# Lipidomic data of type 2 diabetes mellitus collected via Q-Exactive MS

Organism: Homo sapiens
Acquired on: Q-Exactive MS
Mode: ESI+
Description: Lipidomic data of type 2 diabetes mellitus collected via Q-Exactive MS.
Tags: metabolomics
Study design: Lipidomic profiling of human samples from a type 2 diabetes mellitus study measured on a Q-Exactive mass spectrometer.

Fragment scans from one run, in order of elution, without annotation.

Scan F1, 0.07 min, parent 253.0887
59.0612,1.000;92.0229,0.039;108.9267,0.266;116.9681,0.501;126.9369,0.025;132.9627,0.073;168.9838,0.188;193.0024,0.020;195.0358,0.406

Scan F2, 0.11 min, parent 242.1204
80.9486,0.019;88.8784,0.019;92.0221,0.107;98.9756,0.114;106.0653,0.323;116.9858,0.033;140.0019,0.031;196.0793,0.024;242.1201,1.000

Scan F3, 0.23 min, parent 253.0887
59.0611,1.000;108.9268,0.360;116.9680,0.454;126.9372,0.024;132.9628,0.079;168.9839,0.211;195.0359,0.427

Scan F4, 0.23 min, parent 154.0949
67.0548,0.023;73.0766,0.027;92.0212,0.037;98.0969,0.037;109.0766,0.035;111.0919,0.086;112.0950,0.037;116.9683,0.047;124.0991,0.039;154.0960,1.000

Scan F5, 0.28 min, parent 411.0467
59.0611,0.298;92.0216,0.236;217.0178,1.000;230.8294,0.041;232.1423,0.044;260.2509,0.042

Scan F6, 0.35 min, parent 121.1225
53.0030,0.968;59.0498,0.603;60.0451,0.659;60.0531,0.294;61.0292,0.140;62.9298,0.313;65.0393,0.284;93.0451,1.000;115.0589,0.146

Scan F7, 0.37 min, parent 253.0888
59.0612,1.000;108.9268,0.267;116.9681,0.464;126.9369,0.023;132.9628,0.082;168.9839,0.197;193.0022,0.021;195.0359,0.398

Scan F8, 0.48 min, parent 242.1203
61.0722,0.020;92.0229,0.079;98.9759,0.166;106.0654,0.238;116.9859,0.081;192.1866,0.019;232.1657,0.020;237.2751,0.021;242.1202,1.000

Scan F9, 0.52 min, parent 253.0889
59.0611,1.000;92.0193,0.023;108.9267,0.341;116.9681,0.478;126.9368,0.048;132.9626,0.088;150.9559,0.021;168.9838,0.193;195.0359,0.396

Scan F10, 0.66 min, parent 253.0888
59.0611,1.000;108.9266,0.282;116.9680,0.501;126.9371,0.062;132.9631,0.099;168.9838,0.202;195.0358,0.435

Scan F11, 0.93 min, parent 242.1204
90.9767,0.026;98.9758,0.122;106.0653,0.302;116.9861,0.048;134.9966,0.024;158.0129,0.026;196.0784,0.027;211.1586,0.023;242.1202,1.000

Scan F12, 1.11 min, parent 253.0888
59.0612,1.000;108.9268,0.275;116.9681,0.475;126.9370,0.054;132.9630,0.097;168.9837,0.187;195.0360,0.447

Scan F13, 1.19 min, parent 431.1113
89.0602,0.050;90.9767,0.054;92.0232,0.200;116.9681,1.000;152.9893,0.041;183.8377,0.040;195.0359,0.881;237.0829,0.625;287.2967,0.047

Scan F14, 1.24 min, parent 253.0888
59.0611,1.000;108.9267,0.326;116.9681,0.526;126.9369,0.064;132.9630,0.143;150.9557,0.050;168.9838,0.170;193.0025,0.029;195.0358,0.459

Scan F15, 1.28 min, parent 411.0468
59.0611,0.145;80.9484,0.038;92.0217,0.149;180.8806,0.034;217.0177,1.000;244.9458,0.035;267.7273,0.038;279.7574,0.037;382.0136,0.035;405.9468,0.042

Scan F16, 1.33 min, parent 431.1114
85.0651,0.052;90.9770,0.076;116.9681,1.000;134.9788,0.074;195.0361,0.870;237.0823,0.608;255.9196,0.054

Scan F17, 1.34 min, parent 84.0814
53.0030,1.000;53.9981,0.068;54.0106,0.053;55.0115,0.057;55.0185,0.062;55.0550,0.501;67.9900,0.093;84.0815,0.701

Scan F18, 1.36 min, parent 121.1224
53.0031,1.000;59.0499,0.701;60.0451,0.910;60.0532,0.573;61.0404,0.235;62.9297,0.335;65.0393,0.202;88.1143,0.131;93.0451,0.915

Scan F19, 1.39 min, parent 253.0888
59.0611,1.000;92.0223,0.036;108.9267,0.422;116.9680,0.579;126.9369,0.045;132.9628,0.110;150.9554,0.046;168.9837,0.296;195.0356,0.488;211.0305,0.033

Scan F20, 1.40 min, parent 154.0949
58.0456,0.027;92.9319,0.037;98.0966,0.047;98.9843,0.039;110.0962,0.028;111.0918,0.067;112.0952,0.041;124.0994,0.046;126.9289,0.031;154.0959,1.000

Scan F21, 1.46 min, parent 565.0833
89.0601,0.244;116.9681,0.786;133.0857,0.088;134.9783,0.052;195.0360,1.000;268.9494,0.075;310.9964,0.064;329.0080,0.111;371.0540,0.792;547.3279,0.071

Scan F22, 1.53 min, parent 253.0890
59.0611,1.000;108.9268,0.193;116.9681,0.509;126.9371,0.033;132.9628,0.077;150.9553,0.026;150.9732,0.021;168.9839,0.177;193.0036,0.033;195.0359,0.401

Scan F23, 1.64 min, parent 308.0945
58.0659,0.026;114.0663,0.217;116.9681,0.693;134.9782,0.025;195.0358,1.000

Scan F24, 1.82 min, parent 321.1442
58.0659,0.807;128.0705,0.594;140.1432,0.354;156.0652,0.045;209.1505,0.034;263.7326,0.072;275.1384,0.067;300.2773,1.000;300.7787,0.451;301.2802,0.083

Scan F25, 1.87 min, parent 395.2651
57.0706,0.080;58.0659,0.032;234.1235,0.038;235.1071,0.028;275.1747,0.025;318.1807,0.522;319.1841,0.040;350.2068,1.000;351.2097,0.090;395.2661,0.111

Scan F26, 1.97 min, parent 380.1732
57.0707,0.118;97.0653,0.052;195.0318,0.117;278.1052,0.154;279.0884,0.162;326.1861,0.073;362.1624,1.000;362.2417,0.077;363.1656,0.093;380.1702,0.053

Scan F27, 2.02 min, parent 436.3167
57.0706,0.061;59.0611,0.030;209.1281,0.062;218.1283,0.022;275.1747,0.032;292.2014,0.059;293.1846,0.059;302.1856,0.116;376.2587,1.000;377.2617,0.110

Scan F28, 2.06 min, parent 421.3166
57.0706,0.034;209.1281,0.036;275.1762,0.020;292.2017,0.050;293.1848,0.045;302.1856,0.101;376.2588,1.000;377.2621,0.113;421.3166,0.159

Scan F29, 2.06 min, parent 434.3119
59.0612,1.000;60.0815,0.022;119.0856,0.047;120.0890,0.034;376.2588,0.138;434.3120,0.135

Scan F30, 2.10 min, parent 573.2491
193.0646,0.083;276.1363,0.446;277.1401,0.033;289.1441,0.091;303.1599,0.045;497.2327,1.000;498.2358,0.169;529.2590,0.394;530.2623,0.073;573.2487,0.471

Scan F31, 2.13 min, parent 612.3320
59.0499,0.145;87.0444,0.040;89.0602,0.135;116.9681,0.946;133.0856,0.065;134.9782,0.078;152.9887,0.054;195.0359,1.000;196.0393,0.066;237.0825,0.806

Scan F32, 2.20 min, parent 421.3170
57.0712,0.036;209.1283,0.036;292.2025,0.038;293.1854,0.054;302.1859,0.100;376.2589,1.000;377.2625,0.110;421.3163,0.186

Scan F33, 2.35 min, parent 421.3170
57.0706,0.044;209.1287,0.035;292.2019,0.050;293.1844,0.046;302.1860,0.081;376.2589,1.000;377.2622,0.104;394.2719,0.023;404.2898,0.037;421.3177,0.176

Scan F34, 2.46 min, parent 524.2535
83.0497,0.119;117.0101,0.099;165.0309,0.113;175.0151,0.160;331.1300,0.374;377.0910,0.107;387.1927,0.162;395.1014,0.242;433.1536,0.127;451.1639,1.000

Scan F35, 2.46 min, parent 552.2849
165.0308,0.097;175.0151,0.135;331.1299,0.345;377.0908,0.108;387.1924,0.162;395.1012,0.234;433.1532,0.139;451.1638,1.000;496.2218,0.123;552.2878,0.104

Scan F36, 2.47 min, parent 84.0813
53.0030,1.000;55.0186,0.063;55.0550,0.667;63.9489,0.055;66.9667,0.048;67.9898,0.127;84.0812,0.630

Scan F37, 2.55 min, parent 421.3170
57.0707,0.074;292.2013,0.058;293.0337,0.076;293.1865,0.061;302.1851,0.109;349.0975,0.172;376.2588,1.000;377.2615,0.101;405.1595,0.146;421.3172,0.196

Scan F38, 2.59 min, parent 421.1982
57.0707,0.043;209.1279,0.017;275.1759,0.018;292.2011,0.082;293.1863,0.024;302.1857,0.106;349.0936,0.031;376.2585,0.830;377.2622,0.024;421.1991,1.000

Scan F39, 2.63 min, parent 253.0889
57.0707,0.025;59.0612,1.000;92.0223,0.043;108.9268,0.293;109.1016,0.021;116.9681,0.449;132.9628,0.093;168.9837,0.155;195.0361,0.490;235.1319,0.038

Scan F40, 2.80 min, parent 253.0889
59.0611,1.000;92.0216,0.082;95.0859,0.059;108.9266,0.238;109.1016,0.027;116.9681,0.515;126.9373,0.054;132.9632,0.064;168.9837,0.118;195.0360,0.468

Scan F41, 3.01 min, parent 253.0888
59.0612,1.000;69.0706,0.037;108.9267,0.285;109.1012,0.032;116.9681,0.591;126.9366,0.039;132.9630,0.097;150.9555,0.036;168.9838,0.214;195.0361,0.437

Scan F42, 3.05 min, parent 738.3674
60.0815,0.031;86.0969,0.150;104.1073,0.030;124.9997,0.083;184.0730,1.000;185.0766,0.022;544.3391,0.223;545.3423,0.029

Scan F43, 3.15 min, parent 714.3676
60.0815,0.026;86.0969,0.135;124.9998,0.067;184.0730,1.000;520.3394,0.234;521.3426,0.028

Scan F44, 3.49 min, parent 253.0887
59.0611,1.000;108.9267,0.223;116.9681,0.476;126.9371,0.023;132.9626,0.081;150.9556,0.038;168.9840,0.126;193.0023,0.036;195.0358,0.370

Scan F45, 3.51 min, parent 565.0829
89.0602,0.103;116.9681,0.590;118.9839,0.045;133.0856,0.046;195.0359,1.000;268.9496,0.071;310.9945,0.051;329.0061,0.094;371.0538,0.649;547.3316,0.038

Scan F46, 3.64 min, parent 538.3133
58.0659,0.043;89.0601,0.047;96.0446,0.049;102.0552,1.000;152.1067,0.099;198.1123,0.185;283.1629,0.036;339.2888,0.243;497.0906,0.029;521.3057,0.037

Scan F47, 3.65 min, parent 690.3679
60.0815,0.028;86.0969,0.129;124.9998,0.061;184.0730,1.000;496.3393,0.259;497.3423,0.026

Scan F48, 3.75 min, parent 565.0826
89.0601,0.147;116.9681,0.607;118.9838,0.034;133.0853,0.054;159.0148,0.036;195.0358,1.000;268.9485,0.058;310.9959,0.069;329.0071,0.084;371.0537,0.654

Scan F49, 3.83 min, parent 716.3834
60.0815,0.026;86.0969,0.126;104.1072,0.021;124.9997,0.067;184.0731,1.000;185.0769,0.023;522.3549,0.232;523.3576,0.027

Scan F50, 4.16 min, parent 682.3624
57.0707,0.190;83.0497,0.174;147.1166,0.153;239.0461,0.120;337.0230,0.564;393.0854,0.261;525.1795,0.395;581.2418,0.874;637.3045,0.858;682.3623,1.000

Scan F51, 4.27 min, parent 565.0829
89.0602,0.131;116.9681,0.613;133.0860,0.048;195.0359,1.000;268.9503,0.064;310.9969,0.058;329.0067,0.098;371.0538,0.610;372.0569,0.036;547.3316,0.037

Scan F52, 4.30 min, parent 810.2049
184.0733,0.048;498.1479,0.125;557.1636,0.385;558.1633,0.059;616.1759,1.000;617.1799,0.135;810.1967,0.043

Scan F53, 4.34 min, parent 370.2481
116.9681,0.810;118.9837,0.044;184.8557,0.048;195.0359,1.000;268.9495,0.072;310.9966,0.047;329.0070,0.119;334.2708,0.267;353.0432,0.037;370.2469,0.089

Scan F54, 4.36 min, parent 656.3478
83.0496,0.273;117.0101,0.308;175.0152,0.352;181.0256,0.267;331.1298,0.700;369.1813,0.133;377.0910,0.235;387.1926,0.302;433.1534,0.586;639.3199,1.000

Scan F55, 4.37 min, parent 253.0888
57.0707,0.026;59.0612,1.000;92.0212,0.061;108.9267,0.385;116.9681,0.532;126.9370,0.066;132.9628,0.115;168.9840,0.239;195.0359,0.478;212.2365,0.026

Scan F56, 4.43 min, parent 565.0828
89.0602,0.069;116.9681,0.606;118.9840,0.041;133.0858,0.043;195.0359,1.000;268.9495,0.072;310.9960,0.045;329.0067,0.092;371.0538,0.698;372.0567,0.041

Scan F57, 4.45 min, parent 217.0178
74.0973,0.039;75.0689,0.036;92.0202,0.114;95.0859,0.072;111.1511,0.042;116.9683,0.053;135.0807,0.045;161.0967,0.049;217.0176,1.000

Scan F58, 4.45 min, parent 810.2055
92.0238,0.046;184.0736,0.074;498.1490,0.147;557.1630,0.454;558.1646,0.076;616.0737,0.023;616.1762,1.000;616.2786,0.030;617.1804,0.158;810.1971,0.063

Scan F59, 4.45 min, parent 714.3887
83.0479,0.362;181.0258,0.707;189.0310,0.175;227.0464,0.143;313.1195,0.314;369.1821,0.542;557.2063,0.226;613.2680,0.279;669.3307,1.000;714.3881,0.292

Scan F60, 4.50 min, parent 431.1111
59.0611,0.033;69.0703,0.027;92.0236,0.073;95.0860,0.036;107.0863,0.026;116.9681,1.000;134.9784,0.081;152.9888,0.030;195.0360,0.773;237.0825,0.628

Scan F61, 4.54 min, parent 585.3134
92.0207,0.037;102.0554,0.141;116.9681,0.690;134.9782,0.034;152.9890,0.021;195.0359,1.000;465.2363,0.021

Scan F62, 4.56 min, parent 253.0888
59.0611,1.000;95.0857,0.024;108.9267,0.365;116.9681,0.504;126.9371,0.053;132.9628,0.102;150.9555,0.055;168.9838,0.169;193.0020,0.023;195.0358,0.432

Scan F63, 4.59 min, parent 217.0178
65.9913,0.027;80.9485,0.118;92.0228,0.066;217.0177,1.000

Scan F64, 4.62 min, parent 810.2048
92.0212,0.120;133.0651,0.083;177.0911,0.127;184.0737,0.120;422.2630,0.170;498.1482,0.109;557.1630,0.416;616.1761,1.000;617.1772,0.175;810.1941,0.042

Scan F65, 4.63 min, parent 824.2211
70.0221,0.041;498.1479,0.142;499.1539,0.029;557.1635,0.186;558.1670,0.029;571.1794,0.154;630.1914,1.000;631.1947,0.167;824.2156,0.048

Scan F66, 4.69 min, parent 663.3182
159.0210,0.045;184.0728,0.090;293.1286,0.035;327.0768,0.047;393.1808,0.037;439.2029,0.038;457.1506,0.199;495.2668,0.084;607.3912,0.038;663.3181,1.000

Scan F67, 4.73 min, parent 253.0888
59.0612,1.000;92.0192,0.053;108.9268,0.398;116.9681,0.584;126.9368,0.034;132.9626,0.095;150.9559,0.029;168.9838,0.270;193.0026,0.061;195.0361,0.381

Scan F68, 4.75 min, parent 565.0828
89.0601,0.089;116.9681,0.655;118.9835,0.044;195.0359,1.000;196.0394,0.046;268.9490,0.083;310.9963,0.067;329.0062,0.095;371.0538,0.731;372.0563,0.035

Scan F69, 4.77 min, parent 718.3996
60.0815,0.024;86.0969,0.128;104.1073,0.021;124.9998,0.063;184.0731,1.000;185.0768,0.026;524.3705,0.208;525.3732,0.026

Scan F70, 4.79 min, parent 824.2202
70.0221,0.046;92.0215,0.028;184.0733,0.102;413.2671,0.032;498.1498,0.123;557.1639,0.191;571.1786,0.194;630.1912,1.000;631.1953,0.142;824.2147,0.042

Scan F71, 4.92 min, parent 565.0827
89.0601,0.114;116.9681,0.616;118.9838,0.038;133.0857,0.052;195.0358,1.000;268.9499,0.069;310.9960,0.063;329.0065,0.100;371.0539,0.769;372.0574,0.046

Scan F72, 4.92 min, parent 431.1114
85.0289,0.232;86.0322,0.091;95.0859,0.033;98.0967,0.041;116.9681,1.000;134.9782,0.079;174.1487,0.089;195.0360,0.808;237.0826,0.761;297.2796,0.088

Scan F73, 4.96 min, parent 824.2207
86.0972,0.060;104.1072,0.062;184.0732,0.370;498.1494,0.101;499.3693,0.051;557.1608,0.093;571.1794,0.210;612.4896,0.055;630.1906,1.000;631.1890,0.176

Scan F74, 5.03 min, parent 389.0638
56.0503,0.022;89.0602,0.025;104.0532,0.071;116.9680,0.858;133.0321,0.034;134.9784,0.037;150.0581,0.121;152.9888,0.031;195.0358,1.000;371.0548,0.035

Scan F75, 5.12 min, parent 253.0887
59.0612,1.000;92.0227,0.076;108.9267,0.280;116.9681,0.524;132.9630,0.093;150.9551,0.030;168.9838,0.237;193.0023,0.051;195.0361,0.369;211.0310,0.031

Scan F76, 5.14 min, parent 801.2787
92.0205,0.035;184.0735,0.037;275.7341,0.021;277.1309,0.104;309.1206,1.000;310.1237,0.043;321.1207,0.155;458.4694,0.024;607.2528,0.525;608.2511,0.044

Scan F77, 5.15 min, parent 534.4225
116.9682,0.951;134.9786,0.104;152.9892,0.042;195.0360,1.000;196.0391,0.020;237.0827,0.981;238.0858,0.041;298.3465,0.385;299.3496,0.043

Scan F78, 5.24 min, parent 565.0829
89.0602,0.150;104.1072,0.039;116.9681,0.635;118.9838,0.039;133.0857,0.089;195.0360,1.000;198.0888,0.046;268.9506,0.051;329.0058,0.087;371.0540,0.635

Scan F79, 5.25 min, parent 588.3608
104.1073,0.030;116.9681,0.681;120.0808,0.852;121.0844,0.083;180.1016,0.340;195.0358,1.000;217.0190,0.028;299.1389,0.084;300.1407,0.188;301.1442,0.090

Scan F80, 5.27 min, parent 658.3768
86.0969,0.130;92.0235,0.052;116.9681,0.063;124.9998,0.062;184.0731,1.000;195.0355,0.086;464.3479,0.141;465.3575,0.022

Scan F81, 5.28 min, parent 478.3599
59.0610,0.036;116.9681,0.633;195.0359,1.000;196.0397,0.028;284.3306,0.224

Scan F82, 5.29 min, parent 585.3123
92.0221,0.039;116.9681,0.737;134.9786,0.026;141.0480,0.037;195.0359,1.000;271.1436,0.031;299.1385,0.632;300.1409,0.076;540.3821,0.089;541.3834,0.051

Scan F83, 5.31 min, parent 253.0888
59.0611,1.000;92.0213,0.067;108.9267,0.485;116.9681,0.584;126.9370,0.065;132.9628,0.125;150.9549,0.028;168.9837,0.300;193.0026,0.028;195.0360,0.538

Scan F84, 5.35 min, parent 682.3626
57.0706,0.068;83.0496,0.094;147.1161,0.081;449.1483,0.171;581.2448,0.131;637.3046,1.000;638.3076,0.147;682.3611,0.038

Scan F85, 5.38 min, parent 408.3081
81.0191,0.963;94.0267,0.409;150.0886,0.122;164.1043,0.109;178.1199,0.146;206.1515,0.142;221.1747,0.705;250.1773,1.000;266.1724,0.349;406.2932,0.096

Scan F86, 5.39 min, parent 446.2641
57.0705,0.045;59.0612,0.406;60.0563,0.083;60.0815,0.549;71.0860,0.049;85.1015,0.053;149.0231,0.256;410.2870,1.000;411.2874,0.077;446.2636,0.913

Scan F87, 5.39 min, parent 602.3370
81.0190,0.920;94.0266,0.307;104.0709,0.147;146.0920,0.339;217.0174,0.987;221.1745,0.947;250.1774,1.000;266.1709,0.387;326.1619,0.160;362.3013,0.214

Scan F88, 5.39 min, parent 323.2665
69.0706,0.050;81.0704,0.043;83.0221,1.000;83.0858,0.048;95.0858,0.072;240.2678,0.440;263.2349,0.222;283.2743,0.178;318.8682,0.036;323.2663,0.456

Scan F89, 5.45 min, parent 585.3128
73.0291,0.033;92.0242,0.029;116.9681,0.737;152.9889,0.031;195.0359,1.000;271.1436,0.025;299.1386,0.555;300.1413,0.042;540.3810,0.035

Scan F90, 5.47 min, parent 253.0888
59.0611,1.000;92.0230,0.041;95.0859,0.027;108.9268,0.336;116.9680,0.526;126.9371,0.054;132.9626,0.088;150.9556,0.024;168.9835,0.231;195.0361,0.440

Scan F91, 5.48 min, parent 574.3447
104.1072,0.025;116.9681,0.597;134.9786,0.021;195.0359,1.000

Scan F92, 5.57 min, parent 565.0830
89.0602,0.083;116.9681,0.646;118.9838,0.043;133.0857,0.044;159.0141,0.040;195.0359,1.000;268.9499,0.062;310.9957,0.054;329.0067,0.097;371.0537,0.672

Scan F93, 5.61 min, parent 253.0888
59.0611,1.000;92.0216,0.070;108.9267,0.252;116.9681,0.473;126.9372,0.029;132.9629,0.081;150.9557,0.035;168.9838,0.167;195.0358,0.442

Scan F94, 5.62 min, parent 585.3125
116.9680,0.711;195.0358,1.000;299.1386,0.104

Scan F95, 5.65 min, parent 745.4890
92.0181,0.023;92.0240,0.041;135.0802,0.227;149.0960,0.137;163.1479,0.067;191.1428,1.000;192.1459,0.023;195.0372,0.022;644.3725,0.027;745.4872,0.601

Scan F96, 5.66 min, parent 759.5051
59.0612,0.212;60.0564,0.022;60.0815,1.000;86.0968,0.037;92.0239,0.034;184.0733,0.288;191.1423,0.091;195.0360,0.053;759.5056,0.057

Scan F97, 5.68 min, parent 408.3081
81.0190,1.000;94.0267,0.395;108.0422,0.108;150.0887,0.108;164.1040,0.151;178.1195,0.134;206.1512,0.148;221.1745,0.747;250.1772,0.798;266.1724,0.210

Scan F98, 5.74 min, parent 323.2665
62.9825,0.104;69.0704,0.095;70.0656,0.029;83.0221,1.000;83.0859,0.029;240.2679,0.206;263.2340,0.153;282.2789,0.265;283.2758,0.084;323.2664,0.506

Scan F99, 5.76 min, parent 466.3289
58.0658,0.206;81.0702,0.178;84.0814,0.188;95.0858,0.153;140.1432,0.189;294.3153,1.000;312.3262,0.478;426.2955,0.214;448.3188,0.183;466.3271,0.941

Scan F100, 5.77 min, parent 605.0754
59.0610,0.039;100.1122,0.053;184.0730,0.137;217.0176,1.000;218.0212,0.028;368.4249,0.112;411.0471,0.063

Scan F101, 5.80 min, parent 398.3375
57.0705,0.025;58.0658,0.030;71.0862,0.020;92.0215,0.032;95.0856,0.028;104.0709,0.486;128.0809,0.064;146.0921,1.000;217.0167,0.033;398.3346,0.660

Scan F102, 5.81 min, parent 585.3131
73.0290,0.027;116.9681,0.719;134.9785,0.024;195.0359,1.000;217.0179,0.029;299.1382,0.089

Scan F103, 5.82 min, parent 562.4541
57.0706,0.023;116.9679,0.021;120.0808,0.249;180.1016,0.107;195.0359,0.028;200.2370,0.050;368.4245,1.000;369.4273,0.106

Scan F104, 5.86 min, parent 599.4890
57.0706,0.099;125.0709,0.069;208.1442,0.144;209.1283,0.218;218.1288,0.098;292.2017,1.000;470.3752,0.187;554.4313,0.605;555.4370,0.075;599.4882,0.198

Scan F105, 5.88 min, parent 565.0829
89.0602,0.084;116.9680,0.617;118.9837,0.051;120.0805,0.049;195.0358,1.000;268.9499,0.073;310.9961,0.054;329.0062,0.080;371.0536,0.682;372.0557,0.039

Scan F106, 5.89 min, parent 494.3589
69.0705,0.023;83.0610,0.022;89.0599,0.047;92.0239,0.034;95.0859,0.024;116.9682,0.066;168.0765,1.000;195.0359,0.073;214.0819,0.379;494.3588,0.296

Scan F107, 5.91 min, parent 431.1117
92.0199,0.088;95.0860,0.046;104.0167,0.129;109.1013,0.036;116.9681,1.000;120.0807,0.347;134.9783,0.112;166.0862,0.221;195.0358,0.713;237.0822,0.773

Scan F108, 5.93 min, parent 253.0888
59.0611,1.000;92.0232,0.050;108.9267,0.394;116.9681,0.482;126.9369,0.062;132.9627,0.096;150.9554,0.054;168.9838,0.269;193.0026,0.023;195.0359,0.476

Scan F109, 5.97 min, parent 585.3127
92.0230,0.021;116.9681,0.695;134.9785,0.023;195.0359,1.000;196.0395,0.023;217.0178,0.111;299.1384,0.041

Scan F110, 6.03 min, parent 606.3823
90.0554,0.297;116.9683,0.030;132.0766,1.000;184.0735,0.070;195.0359,0.064;217.0176,0.337;218.0210,0.063;412.3528,0.795;413.2663,0.116;413.3557,0.067

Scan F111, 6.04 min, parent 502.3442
57.0707,0.036;289.0985,0.179;345.1609,0.435;346.1638,0.039;401.2234,1.000;402.2274,0.093;457.2860,0.671;458.2894,0.080;502.3440,0.079

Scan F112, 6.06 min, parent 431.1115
69.0701,0.023;86.0967,0.117;92.0218,0.106;116.9681,1.000;120.0807,0.046;132.1015,0.072;134.9782,0.088;195.0359,0.830;237.0823,0.733;413.3428,0.038

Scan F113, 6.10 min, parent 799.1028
184.0731,0.103;195.0353,0.022;217.0177,1.000;277.1627,0.022;316.2614,0.021;379.7432,0.020;393.0390,0.031;411.0470,0.323

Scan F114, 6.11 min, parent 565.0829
89.0601,0.088;116.9681,0.607;118.9836,0.039;195.0359,1.000;196.0397,0.036;268.9498,0.065;310.9958,0.048;329.0064,0.080;371.0537,0.724;372.0565,0.036

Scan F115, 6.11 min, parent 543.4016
59.0613,0.031;62.9044,0.027;68.0918,0.026;75.9955,0.036;92.0201,0.144;109.1016,0.030;196.1175,0.033;259.9138,0.036;521.7510,0.040;543.4019,1.000

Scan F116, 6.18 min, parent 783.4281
116.9681,0.768;120.0810,0.041;184.0730,0.106;195.0359,1.000;196.0385,0.020

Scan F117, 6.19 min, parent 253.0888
59.0611,1.000;92.0201,0.024;108.9268,0.330;116.9681,0.459;126.9370,0.058;132.9626,0.111;150.9557,0.035;168.9839,0.261;195.0359,0.496;211.0314,0.020

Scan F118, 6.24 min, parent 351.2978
83.0221,0.771;86.0967,0.056;123.0239,0.076;150.0715,0.057;171.1195,0.063;268.2990,0.098;281.1323,0.114;291.2653,0.123;324.1501,0.447;351.2974,1.000
